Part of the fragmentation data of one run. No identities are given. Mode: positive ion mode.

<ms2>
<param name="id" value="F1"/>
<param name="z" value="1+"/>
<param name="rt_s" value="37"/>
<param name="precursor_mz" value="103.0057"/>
<mz_values>90.968 87.981 85.012 78.090 74.974 64.044 61.033 59.977 55.980 51.066</mz_values>
<intensity_values>42 31 24 74 100 34 47 29 70 77</intensity_values>
</ms2>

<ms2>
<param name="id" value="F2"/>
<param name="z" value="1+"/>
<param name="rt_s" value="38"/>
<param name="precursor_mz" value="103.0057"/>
<mz_values>89.034 87.957 77.093 74.976 64.047 61.058 57.981 51.061</mz_values>
<intensity_values>31 10 31 66 100 16 21 34</intensity_values>
</ms2>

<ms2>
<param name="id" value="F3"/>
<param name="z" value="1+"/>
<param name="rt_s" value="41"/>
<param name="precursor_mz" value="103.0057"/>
<mz_values>88.988 87.017 74.971 61.032 55.981 51.068 50.055</mz_values>
<intensity_values>23 30 70 30 76 100 25</intensity_values>
</ms2>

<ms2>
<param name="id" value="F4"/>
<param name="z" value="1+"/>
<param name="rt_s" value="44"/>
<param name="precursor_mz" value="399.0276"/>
<mz_values>283.056 268.000 266.006 264.021 255.054 250.010 240.005 238.007 134.116 133.112</mz_values>
<intensity_values>39 97 87 42 49 55 91 53 53 100</intensity_values>
</ms2>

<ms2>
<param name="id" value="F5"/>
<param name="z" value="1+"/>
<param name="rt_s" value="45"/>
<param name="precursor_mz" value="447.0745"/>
<mz_values>398.053 397.052 396.055 395.053 380.046 379.042 378.050 377.044 351.049 335.071</mz_values>
<intensity_values>12 51 12 37 13 100 10 91 10 17</intensity_values>
</ms2>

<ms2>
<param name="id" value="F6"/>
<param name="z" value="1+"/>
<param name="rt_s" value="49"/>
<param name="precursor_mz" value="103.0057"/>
<mz_values>74.974 65.033 64.047 63.060 63.039 56.981 55.979 51.067 50.058</mz_values>
<intensity_values>34 5 12 4 100 9 14 22 33</intensity_values>
</ms2>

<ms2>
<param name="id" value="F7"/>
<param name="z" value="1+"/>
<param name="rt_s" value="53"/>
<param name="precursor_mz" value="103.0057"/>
<mz_values>74.921 63.996 63.022 62.989 60.983 60.079 59.066 58.065 51.022 50.015</mz_values>
<intensity_values>21 15 8 5 13 9 8 100 12 10</intensity_values>
</ms2>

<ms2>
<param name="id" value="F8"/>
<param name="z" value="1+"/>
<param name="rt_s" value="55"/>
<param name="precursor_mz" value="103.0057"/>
<mz_values>74.922 63.022 62.993 61.085 61.011 60.987 58.065 55.937 52.031 51.008</mz_values>
<intensity_values>24 24 14 19 15 9 100 6 7 24</intensity_values>
</ms2>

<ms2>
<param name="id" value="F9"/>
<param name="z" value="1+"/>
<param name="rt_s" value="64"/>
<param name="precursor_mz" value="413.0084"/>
<mz_values>396.005 394.998 324.981 310.967 309.958 283.951 240.101 239.095 198.076 170.085</mz_values>
<intensity_values>21 90 100 98 32 20 28 25 47 27</intensity_values>
</ms2>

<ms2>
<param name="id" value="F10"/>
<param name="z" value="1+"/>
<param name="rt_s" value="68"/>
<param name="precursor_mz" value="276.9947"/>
<mz_values>263.969 261.972 249.968 183.056 170.060 169.075 157.051 155.059 154.051 128.047</mz_values>
<intensity_values>49 37 17 22 29 19 43 100 41 16</intensity_values>
</ms2>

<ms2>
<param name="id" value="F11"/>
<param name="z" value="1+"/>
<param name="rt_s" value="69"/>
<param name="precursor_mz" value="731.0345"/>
<mz_values>644.052 643.041 600.028 368.028 367.023 366.027 365.026 350.013 349.013 347.011</mz_values>
<intensity_values>4 9 5 18 100 11 42 5 10 5</intensity_values>
</ms2>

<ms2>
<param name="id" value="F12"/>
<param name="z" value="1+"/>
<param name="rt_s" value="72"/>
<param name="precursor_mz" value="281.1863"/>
<mz_values>213.077 197.077 184.091 155.060 145.076 129.087 118.068 117.060 111.048 75.063</mz_values>
<intensity_values>34 36 33 70 100 60 48 91 33 52</intensity_values>
</ms2>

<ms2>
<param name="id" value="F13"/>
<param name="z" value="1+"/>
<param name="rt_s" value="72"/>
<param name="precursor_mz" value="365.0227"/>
<mz_values>349.010 347.017 278.993 276.995 264.978 263.978 262.979 261.969 198.079 57.044</mz_values>
<intensity_values>31 33 37 26 100 24 65 20 16 16</intensity_values>
</ms2>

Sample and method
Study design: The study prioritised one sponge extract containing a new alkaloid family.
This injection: run type: standard; method: UPLC-QTOF MS/MS, Agilent 6545
Data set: Marine Specimens Lab
Repository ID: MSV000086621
